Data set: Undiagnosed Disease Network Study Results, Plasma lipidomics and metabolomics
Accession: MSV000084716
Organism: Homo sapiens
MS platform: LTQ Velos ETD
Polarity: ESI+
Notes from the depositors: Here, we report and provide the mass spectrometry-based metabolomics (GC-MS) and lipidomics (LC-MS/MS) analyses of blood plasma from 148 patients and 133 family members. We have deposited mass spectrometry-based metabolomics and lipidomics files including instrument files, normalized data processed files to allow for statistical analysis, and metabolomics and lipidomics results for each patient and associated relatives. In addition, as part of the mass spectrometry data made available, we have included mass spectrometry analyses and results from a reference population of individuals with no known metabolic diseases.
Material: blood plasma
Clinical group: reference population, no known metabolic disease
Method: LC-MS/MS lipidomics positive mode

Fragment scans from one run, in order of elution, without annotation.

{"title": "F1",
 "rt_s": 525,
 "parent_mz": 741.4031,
 "mz": [683.4486,723.6329,522.4061,724.6018,521.3788,611.4081,219.1984,681.5481,653.4987,523.3836,309.2426,497.3963,467.4602,439.3620,709.6589,395.1923,495.4020,553.3992],
 "rel": [100.00,24.85,18.47,18.18,13.12,12.62,9.06,8.86,7.06,6.97,6.93,5.39,5.31,4.61,4.53,4.49,4.47,4.10]}

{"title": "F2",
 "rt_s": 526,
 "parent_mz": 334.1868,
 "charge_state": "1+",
 "mz": [317.1751,316.2050,97.1054,115.0711,101.0590,169.1442,99.1301,171.0965,149.1351,299.0750,109.1442,167.1485,215.2034,113.1374,123.1562,187.1048,157.1739,204.0746],
 "rel": [100.00,81.64,35.67,33.13,31.32,30.22,28.44,27.44,26.05,21.41,21.40,18.75,18.30,18.07,16.15,15.87,15.10,14.75]}

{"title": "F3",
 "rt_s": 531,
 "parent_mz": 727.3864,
 "mz": [669.5373,597.3026,709.6254,668.8465,667.5656,639.5329,691.5011,595.5058,710.3571,708.5911,339.3416,381.1181,541.3195,666.5908,397.2542,653.3836,467.3891,425.2998],
 "rel": [100.00,99.95,84.36,55.36,45.89,34.44,31.07,30.75,30.28,29.69,29.16,28.08,26.87,25.89,25.40,24.05,23.58,23.54]}

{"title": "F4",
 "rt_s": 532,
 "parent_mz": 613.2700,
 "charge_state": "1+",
 "mz": [313.1208,557.2084,613.2710,369.1836,283.1104,245.0945,501.1453,181.0266,227.0477,189.0318],
 "rel": [100.00,81.20,35.89,28.47,12.50,9.09,8.25,6.74,5.52,4.91]}

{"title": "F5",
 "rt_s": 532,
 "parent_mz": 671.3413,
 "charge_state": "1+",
 "mz": [614.2738,370.1872,369.1836,558.2112,615.2776,313.1208,559.2134,371.1898,181.0265,314.1244,557.2090,613.2697,283.1102,284.1139,245.0945,182.0301,246.0981,315.1269],
 "rel": [100.00,82.86,62.60,54.15,46.39,24.60,21.83,21.00,20.58,19.49,13.46,12.27,9.72,7.60,7.11,5.01,4.37,3.89]}

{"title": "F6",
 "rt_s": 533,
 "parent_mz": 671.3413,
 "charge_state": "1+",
 "mz": [614.3988,615.2516,613.5339,558.3159,370.2323,369.2232],
 "rel": [100.00,40.65,14.78,5.81,5.05,3.90]}

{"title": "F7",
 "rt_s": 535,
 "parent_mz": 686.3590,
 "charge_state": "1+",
 "mz": [133.0862,184.0740,177.1128,496.2880,117.0908,123.0416,261.9061,111.1184,157.0311,620.0591,442.4159,523.7620,464.8980],
 "rel": [100.00,64.45,26.57,25.30,15.82,12.91,11.25,10.49,10.27,10.13,9.90,9.80,8.77]}

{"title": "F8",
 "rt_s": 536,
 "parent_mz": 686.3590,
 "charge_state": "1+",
 "mz": [669.5544,668.6686,651.4029,556.2923,625.4121,667.6728,431.1581,459.3810,299.2596,626.3256,343.3849],
 "rel": [100.00,10.85,8.51,4.46,4.16,3.87,3.71,3.39,3.09,3.05,3.00]}

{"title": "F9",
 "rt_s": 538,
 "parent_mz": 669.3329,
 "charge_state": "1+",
 "mz": [369.1835,613.2711,557.2084,669.3332,313.1209,181.0266,283.1104,245.0945,501.1458,189.0319,195.0424,383.1992,339.1738,227.0477],
 "rel": [100.00,95.12,57.08,42.46,31.37,18.18,11.85,7.93,3.94,3.60,3.33,3.16,3.15,3.02]}

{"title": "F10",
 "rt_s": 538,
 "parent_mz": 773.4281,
 "mz": [401.2095,415.2256,715.3760,245.0948,259.1105,184.0738,255.0784,331.1307,371.2008,659.3160,241.0632,385.2174,315.1718,691.3195,387.1933],
 "rel": [100.00,86.47,74.41,9.22,9.14,7.22,6.29,5.71,5.26,4.89,4.61,4.57,4.17,3.88,3.76]}

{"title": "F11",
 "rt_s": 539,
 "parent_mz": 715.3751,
 "mz": [401.2099,415.2259,259.1103,245.0945,715.3763,331.1318,241.0633,255.0792,387.1944,315.1727,385.2154,189.0316,371.1993,301.1573],
 "rel": [100.00,89.16,18.25,18.21,16.89,15.19,12.37,9.34,5.95,4.18,4.07,4.05,3.21,3.14]}

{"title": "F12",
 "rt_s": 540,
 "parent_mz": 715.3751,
 "mz": [415.2206,401.2169,659.3271,331.1534,385.2064,415.8297],
 "rel": [100.00,95.80,11.28,7.06,3.27,3.02]}

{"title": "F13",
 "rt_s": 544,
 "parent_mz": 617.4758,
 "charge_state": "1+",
 "mz": [337.2567,339.2736,599.4904,600.4364,598.6136],
 "rel": [100.00,89.10,16.72,9.12,3.59]}

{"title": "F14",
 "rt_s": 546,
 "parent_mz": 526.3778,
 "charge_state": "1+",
 "mz": [507.3609,508.3381,184.0443,185.0486],
 "rel": [100.00,40.80,25.85,8.26]}

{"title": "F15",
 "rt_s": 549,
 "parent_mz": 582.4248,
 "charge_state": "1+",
 "mz": [524.4313,565.5057,283.2742,564.7276,526.2731],
 "rel": [100.00,57.76,13.33,9.47,6.09]}

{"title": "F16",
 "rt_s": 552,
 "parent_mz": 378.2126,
 "mz": [360.3640,361.1706,99.0949,157.0844,359.4120,97.1124,113.0308,115.1296,343.1683,248.1542,318.0697,101.1145,141.1263,123.0823,195.2052,342.4019,139.1698,142.1333],
 "rel": [100.00,85.97,65.30,50.35,49.70,42.28,33.57,32.84,31.17,29.47,26.70,25.40,24.16,22.68,19.45,16.47,14.25,13.31]}

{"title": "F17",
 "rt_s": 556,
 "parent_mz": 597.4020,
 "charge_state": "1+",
 "mz": [219.1940,580.4271,579.7051,524.2419],
 "rel": [100.00,13.96,11.22,5.01]}

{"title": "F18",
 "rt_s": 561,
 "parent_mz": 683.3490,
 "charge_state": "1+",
 "mz": [369.1837,627.2870,683.3500,571.2243,543.1926,599.2552,313.1211,181.0267,283.1105,655.3179,259.1104,487.1299,227.0478,231.0789],
 "rel": [100.00,75.63,39.84,35.50,34.33,31.91,28.47,17.44,12.16,9.31,8.16,4.00,3.54,3.16]}

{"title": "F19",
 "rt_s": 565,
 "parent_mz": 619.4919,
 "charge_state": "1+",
 "mz": [619.4926,339.2761,337.3047,340.2170],
 "rel": [100.00,65.23,3.08,3.02]}

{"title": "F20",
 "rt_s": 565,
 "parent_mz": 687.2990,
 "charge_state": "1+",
 "mz": [631.2368,575.1738,387.1498,331.0872,687.2981,198.9928,519.1113],
 "rel": [100.00,79.88,66.46,24.10,22.69,20.01,15.03]}

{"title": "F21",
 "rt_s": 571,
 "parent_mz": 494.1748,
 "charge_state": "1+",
 "mz": [477.3259,476.3799,475.4156,434.2825,405.3119,283.2681,458.3450,459.2847,449.3300,433.3227,457.3039,364.2472,379.2320,450.2198,435.2323,157.0103,431.2006,436.2323],
 "rel": [100.00,70.40,68.22,22.42,15.21,14.23,13.79,13.62,12.96,12.92,12.91,10.70,10.27,10.26,10.20,10.16,10.13,9.51]}

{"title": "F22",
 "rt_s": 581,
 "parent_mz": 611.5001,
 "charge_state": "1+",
 "mz": [593.3981,481.2404,473.3787,551.3253,553.4396,523.3727,579.4170,367.2201,283.2437,355.0257,583.6138,594.3019,356.1502,309.1991,423.3371,337.1645,353.2753,537.3423],
 "rel": [100.00,65.68,64.12,56.61,32.28,32.12,31.50,30.88,29.48,26.80,26.18,25.98,25.50,24.69,24.22,23.59,22.73,22.66]}

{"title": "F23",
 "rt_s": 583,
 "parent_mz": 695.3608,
 "mz": [677.4904,659.4808,635.5081,565.3383,637.3876,607.5444,451.3457,507.4991,634.6869,621.4919,379.3232,437.3436,184.0347,413.1940,491.3740,449.3284,479.2142,651.5121],
 "rel": [100.00,82.05,68.11,62.12,48.54,34.74,26.80,26.72,26.13,25.89,24.37,24.19,22.93,22.51,22.51,21.52,21.45,20.79]}

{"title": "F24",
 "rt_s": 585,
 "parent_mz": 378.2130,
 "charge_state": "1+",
 "mz": [360.3765,361.2031,157.0916,99.0755,115.0803,141.1716,113.1109,111.1448,123.1525,97.1294,101.1292,231.1097,333.3028,248.1815,343.3210,109.0824,220.2451,290.2487],
 "rel": [100.00,78.72,53.08,46.39,38.44,27.07,24.98,24.32,21.96,21.40,15.77,15.30,14.41,14.28,12.21,11.42,10.01,9.69]}

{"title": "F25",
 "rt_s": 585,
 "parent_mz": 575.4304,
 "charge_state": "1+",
 "mz": [557.5261,297.2161,295.2366,539.4438,461.4183,556.7717,403.3396,387.3831,558.3969,521.5263,445.4281,515.5034,443.3680,293.1883],
 "rel": [100.00,66.68,29.87,17.02,10.63,8.15,6.92,6.75,6.72,6.00,5.33,4.90,4.16,3.67]}

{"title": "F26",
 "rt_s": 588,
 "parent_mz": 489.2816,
 "mz": [471.3929,472.3589,431.2863,429.3221,480.8278,470.6696,445.3026,401.2253,443.0574,453.4469,359.2979,454.2986,415.1595,403.2094,377.0099,361.1597,327.2374,255.1241],
 "rel": [100.00,41.87,28.32,22.38,21.70,18.94,18.62,14.57,11.86,10.07,8.39,8.23,8.14,7.72,6.31,6.28,6.09,5.80]}

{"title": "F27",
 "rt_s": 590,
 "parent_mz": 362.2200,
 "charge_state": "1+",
 "mz": [345.1432,344.2609,99.0930,157.1077,327.1150,101.0358,97.1055,113.0102,115.1339,123.0728,215.0135,302.2297,299.2796,343.2584,317.1790,232.1798,111.0468,169.1524],
 "rel": [100.00,40.01,20.26,13.75,12.47,11.83,11.27,11.26,9.86,8.82,7.94,7.84,7.54,6.88,6.35,5.30,5.05,4.97]}

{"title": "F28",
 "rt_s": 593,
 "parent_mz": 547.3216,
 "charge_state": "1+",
 "mz": [123.0420,488.2869,133.0865,97.0644,487.2708,528.5262,268.1421,109.1013,267.1222,195.0995,529.4234,324.2038,255.1216,104.1067,262.2527,296.1713,529.3391,99.0439],
 "rel": [100.00,90.58,85.10,81.15,76.27,71.73,71.32,66.25,65.78,61.90,61.01,57.16,56.57,55.36,54.77,54.15,49.85,48.94]}

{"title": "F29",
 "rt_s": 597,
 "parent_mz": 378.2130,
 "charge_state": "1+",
 "mz": [360.3296,361.3452,99.0409,157.1073,97.0923,115.0758,113.0641,101.0776,123.1287,343.2112,111.1406,141.0966,248.2629,342.3692,195.1325,137.1048,318.3003,155.1738],
 "rel": [100.00,87.39,70.56,53.98,37.71,35.24,34.09,33.08,26.42,21.52,20.52,20.25,18.71,15.56,14.75,13.30,12.30,11.42]}

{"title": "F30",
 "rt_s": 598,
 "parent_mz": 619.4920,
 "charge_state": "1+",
 "mz": [339.2273,337.2622,339.9337],
 "rel": [100.00,3.62,3.51]}

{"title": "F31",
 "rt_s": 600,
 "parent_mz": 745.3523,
 "mz": [687.2993,631.2352,745.3488,184.0742,334.3557,553.5930,127.8274,151.1698,336.1735,147.8184,363.9525,140.8755],
 "rel": [100.00,53.27,33.94,19.04,5.84,5.61,5.25,5.24,5.16,5.04,5.03,4.85]}

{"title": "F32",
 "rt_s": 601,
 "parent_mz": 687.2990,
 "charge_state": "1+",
 "mz": [631.2375,575.1744,387.1500,331.0875,198.9929,687.3000,519.1116,239.0479],
 "rel": [100.00,90.67,79.10,32.84,27.91,20.42,19.69,3.45]}

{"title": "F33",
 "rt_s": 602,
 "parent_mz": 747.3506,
 "mz": [689.3667,688.3691,729.7142,687.3483,730.7181,739.1956,617.5776,728.8351],
 "rel": [100.00,33.62,15.73,12.89,6.20,5.31,4.55,3.38]}

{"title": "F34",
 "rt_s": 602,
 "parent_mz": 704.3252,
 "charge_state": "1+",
 "mz": [687.3744,695.2892,696.0360,569.1293,686.5694],
 "rel": [100.00,81.15,15.89,8.42,8.33]}

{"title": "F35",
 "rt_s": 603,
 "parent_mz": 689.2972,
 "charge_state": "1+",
 "mz": [633.2358,577.1727,389.1473,632.2400,576.1772,689.2991,333.0842,388.1534,200.9897,521.1099,387.1499,198.9928,575.1744,331.0875,332.0908,631.2336,520.1147],
 "rel": [100.00,74.56,58.59,34.03,24.79,23.17,19.21,17.88,15.43,14.01,13.16,8.08,6.39,6.38,5.12,3.97,3.94]}

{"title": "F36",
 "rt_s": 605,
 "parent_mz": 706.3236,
 "mz": [689.3992,688.7518,697.3150],
 "rel": [100.00,12.60,3.10]}

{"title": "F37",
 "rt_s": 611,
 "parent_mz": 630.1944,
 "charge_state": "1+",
 "mz": [373.0765,595.1676,613.5032,612.6825,371.0946,372.1138,447.1523,223.0386,611.7199,225.0941,575.1946,224.0397,446.2045,499.3136,357.1738,571.4422,355.1412,570.5009],
 "rel": [100.00,97.48,93.14,90.70,49.87,38.44,37.05,32.47,26.48,25.46,17.77,14.59,14.48,14.37,12.89,12.66,12.04,9.14]}

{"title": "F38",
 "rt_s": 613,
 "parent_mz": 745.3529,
 "mz": [727.5433,728.6361,685.4846,687.4316,615.4021,686.7004,313.2626,701.0173,647.2646,311.1989,587.4931,503.3649,667.5485,184.0849,710.4987,657.4332,339.3080,253.2103],
 "rel": [100.00,56.25,34.79,22.96,20.59,9.18,7.48,6.53,6.41,6.20,6.17,6.09,5.45,5.29,5.22,5.18,4.97,4.96]}

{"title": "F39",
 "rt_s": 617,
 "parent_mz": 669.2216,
 "mz": [651.6093,609.2826,613.3607,311.2416,539.4481,581.4329,367.2567,425.1763,611.4614,595.5315,397.2746,365.2876,481.3906,209.1320,553.1319,325.2018,309.2770,369.2639],
 "rel": [100.00,89.55,87.60,58.32,54.55,47.04,40.70,35.92,29.61,29.44,24.29,23.74,23.49,23.04,21.84,21.83,21.42,20.63]}

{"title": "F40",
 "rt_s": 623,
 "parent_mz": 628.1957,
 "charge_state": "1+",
 "mz": [611.4729,371.0800,610.5427,593.2087,223.0146,445.0748,619.1227,355.0983,609.3374,415.2537,539.3526,383.2863,568.3113,620.0900,567.2559,411.4025,497.3178,311.2703],
 "rel": [100.00,38.62,31.27,27.51,19.56,18.19,15.83,12.08,12.08,9.38,8.93,7.78,7.58,7.36,7.34,7.24,7.20,6.59]}

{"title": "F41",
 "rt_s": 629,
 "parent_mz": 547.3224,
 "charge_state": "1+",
 "mz": [529.4779,528.5096,530.3728,487.2708,512.3196,511.4462,417.2848,489.3456,503.3487,459.3814,510.4311,445.5169,473.3440,449.3755,321.2448,303.3004,501.4756,285.0484],
 "rel": [100.00,55.08,36.28,19.32,11.99,10.66,8.46,7.84,7.44,7.34,7.02,6.02,5.80,5.45,4.96,4.72,4.61,4.48]}

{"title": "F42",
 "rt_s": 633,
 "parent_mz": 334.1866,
 "mz": [317.2281,316.2930,101.0260,171.2225,215.0469,299.2246,149.1905,169.1797,99.1060,167.1911,157.0946,274.1537,123.1107,203.1914,271.1338,204.0649,131.0758,306.2774],
 "rel": [100.00,34.30,26.42,26.22,20.04,15.54,15.19,14.73,14.71,13.35,12.51,11.41,9.58,7.84,7.80,7.38,7.30,6.51]}

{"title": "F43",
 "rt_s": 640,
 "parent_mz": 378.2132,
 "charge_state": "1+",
 "mz": [361.2914,360.2695,99.0488,115.0788,157.1398,113.0878,248.2238,359.2596,141.1230,97.0623,111.0884,123.1249,318.2429,343.3199,139.1368,342.3743,109.0966,320.1614],
 "rel": [100.00,89.24,66.95,50.04,43.92,38.22,35.26,32.86,31.26,30.95,29.27,25.76,24.45,21.76,19.52,18.07,14.10,13.74]}

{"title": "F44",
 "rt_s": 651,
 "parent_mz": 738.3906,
 "mz": [548.3082,721.5782,720.4899,439.4526,678.4184,608.4512,694.6252,521.6178,702.2887,617.5659,680.5107,677.7411,703.4933,520.5351,333.2306,719.6800,664.5817,592.4506],
 "rel": [100.00,38.47,32.34,18.06,17.14,14.35,13.05,11.67,11.29,11.25,9.60,9.56,8.72,8.40,7.71,7.09,6.79,6.49]}

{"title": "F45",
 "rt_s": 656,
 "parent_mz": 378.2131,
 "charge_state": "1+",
 "mz": [360.3160,361.2588,99.0566,157.1333,359.3473,97.1320,115.1562,248.1847,111.1519,112.9860,141.0412,318.2672,343.2687,123.1581,101.0103,195.1707,290.3435,319.2940],
 "rel": [100.00,95.48,53.39,53.23,48.79,44.17,42.20,36.45,33.09,31.85,27.93,27.57,26.10,24.72,21.15,16.25,15.62,14.63]}

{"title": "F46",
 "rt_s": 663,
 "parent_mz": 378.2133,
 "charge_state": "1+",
 "mz": [360.3019,361.2123,99.0823,157.0872,97.0897,115.0487,123.1543,343.1520,318.1241,141.1288,248.2302,101.0254,359.3787,195.1737,334.3067,290.2887,177.1274,315.2393],
 "rel": [100.00,92.73,52.28,49.05,46.69,45.19,32.78,30.08,28.57,26.97,24.92,24.91,24.87,18.86,11.27,10.97,10.29,9.34]}

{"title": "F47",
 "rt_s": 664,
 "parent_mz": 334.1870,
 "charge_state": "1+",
 "mz": [317.2582,316.2580,101.0985,169.0751,171.1815,215.1655,157.0079,113.1408,167.1734,141.1241,299.2367,115.0603,274.3068,123.1263,270.9925,153.1862,127.0996,257.1982],
 "rel": [100.00,49.41,25.87,21.90,19.98,18.05,15.04,14.48,13.91,13.54,12.75,12.33,12.07,10.73,10.64,8.09,7.93,7.19]}

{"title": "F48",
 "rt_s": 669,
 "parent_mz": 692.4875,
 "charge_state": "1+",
 "mz": [184.0059,675.6078,674.6195],
 "rel": [100.00,5.90,4.84]}

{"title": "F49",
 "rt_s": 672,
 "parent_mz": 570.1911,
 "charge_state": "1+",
 "mz": [521.1003,553.4144,373.0921,552.5452,371.1469,372.0932,311.2864,551.7066,535.3669],
 "rel": [100.00,36.96,18.07,12.94,12.13,6.23,4.69,4.55,4.51]}

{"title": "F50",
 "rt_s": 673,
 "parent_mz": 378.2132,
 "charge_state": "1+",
 "mz": [360.3690,361.2764,157.1351,97.0505,318.2130,115.0836,359.3789,248.1507,111.0835,123.1595,343.1653,113.0505,141.0277,315.1266,159.1053,171.1546,319.2461,231.2145],
 "rel": [100.00,92.26,50.28,39.38,35.23,30.88,29.40,28.16,25.75,25.65,22.99,22.61,18.32,17.44,13.50,13.50,12.68,11.03]}

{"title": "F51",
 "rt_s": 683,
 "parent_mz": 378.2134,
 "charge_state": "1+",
 "mz": [360.3307,361.1994,157.0929,99.0943,343.2046,115.0816,97.1139,248.1677,141.1181,113.0940,342.2123,359.3383,111.1068,318.2967,123.1558,131.1295,142.0662,290.1853],
 "rel": [100.00,99.73,51.94,46.67,43.24,35.73,33.99,29.54,29.19,29.11,27.62,27.52,27.26,26.06,24.02,17.36,16.54,15.28]}

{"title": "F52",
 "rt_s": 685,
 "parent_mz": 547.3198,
 "mz": [529.5203,528.6729,501.3323,502.3619,530.4460,487.3387,489.3681,417.2486,511.4606,512.3032,459.4899,503.4792,447.2993,486.6903,458.8242,515.3625,485.4066,295.3218],
 "rel": [100.00,41.80,28.08,25.32,21.19,15.06,13.44,10.66,10.11,7.39,6.38,5.82,5.71,4.77,4.74,4.57,4.16,4.01]}

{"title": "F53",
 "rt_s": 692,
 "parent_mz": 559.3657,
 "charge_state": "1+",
 "mz": [541.4438,523.4543,503.2366,542.3217,540.5518,499.2332,447.3941,417.4109,461.3548,369.1608,429.2672,501.3562,389.3462,411.2781,403.3410,425.3750,371.2559,431.3549],
 "rel": [100.00,39.77,34.75,21.01,10.43,9.79,9.53,8.64,8.56,6.46,6.46,6.14,5.90,5.77,5.66,5.45,5.36,5.32]}

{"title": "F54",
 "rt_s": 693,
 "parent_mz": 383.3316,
 "mz": [323.2631,365.2543,295.1473,253.1099,324.2816,341.1673,267.1516,337.3333,123.0612,137.0409,347.2556,251.1357,309.2387,325.1895,209.1587,247.3090,237.1008,157.1621],
 "rel": [100.00,95.64,29.91,25.14,19.77,12.29,11.88,10.65,10.59,10.58,10.56,10.53,10.44,9.77,9.54,8.94,8.48,7.77]}

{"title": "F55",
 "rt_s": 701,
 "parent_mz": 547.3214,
 "mz": [529.4832,528.4592,530.3307,487.2928,417.2643,489.3300,511.4458,459.3385,512.3219,403.3667,473.2440,503.3520,415.2771,501.5038,447.2258,295.2458],
 "rel": [100.00,26.59,20.64,13.07,11.39,9.68,8.81,7.12,4.79,4.11,4.06,4.01,3.84,3.56,3.34,3.12]}

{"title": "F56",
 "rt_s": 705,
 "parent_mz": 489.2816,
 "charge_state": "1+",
 "mz": [335.1176,317.1070,204.9816,222.9921,291.1268,353.1273,439.3557,400.9854,123.0420,265.0032,160.9908,377.1307,471.4203,330.2481,246.9909,241.0027],
 "rel": [100.00,74.56,41.43,32.50,9.59,7.62,6.90,6.75,5.79,5.38,4.33,4.14,3.81,3.61,3.34,3.19]}

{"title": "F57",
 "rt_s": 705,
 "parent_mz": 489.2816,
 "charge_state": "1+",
 "mz": [377.1296,471.4129,317.1120,472.3322,480.8400,335.1504,429.3152,453.4384,470.5663,401.1289,439.3908,359.3038,457.5409,454.3545,265.0026,431.3224,443.2498,415.2582],
 "rel": [100.00,96.19,60.01,29.20,18.42,18.25,17.04,13.24,12.88,12.35,9.52,8.38,7.57,7.01,6.25,5.61,4.77,4.62]}

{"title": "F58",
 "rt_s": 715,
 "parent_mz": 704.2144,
 "mz": [669.2385,447.1385,431.0633,445.0967,373.0948,371.1282,668.5686,446.1263,430.0814,429.0867,223.0242,372.1049,686.5634,299.0995,357.1305,225.0069,297.0060,687.4941],
 "rel": [100.00,59.91,31.01,27.78,23.77,22.55,22.17,20.73,15.19,14.10,13.05,10.75,10.12,10.10,10.05,10.04,8.74,8.15]}

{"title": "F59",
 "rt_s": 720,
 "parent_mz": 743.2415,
 "mz": [725.6293,724.7665,683.3499,613.3209,655.3954,707.2487,184.0499,311.3008,383.2096,369.2846,713.1414,439.2554,666.4929,685.4000,697.3468,295.2742,353.1121,351.1552],
 "rel": [100.00,70.87,65.68,50.00,32.13,31.12,30.94,26.84,24.03,23.44,23.14,22.26,21.90,21.66,21.25,20.54,19.99,18.79]}

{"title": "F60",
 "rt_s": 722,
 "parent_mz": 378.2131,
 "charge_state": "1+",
 "mz": [360.2891,361.2580,99.1259,157.1163,115.1201,97.1360,123.1315,343.1859,318.1181,113.1292,359.3536,111.0926,248.1750,141.1257,125.1472,342.3472,137.1368,301.0420],
 "rel": [100.00,76.08,49.90,30.44,27.82,26.36,25.14,24.03,23.96,22.50,21.80,19.65,18.57,16.53,13.49,13.15,12.75,12.21]}
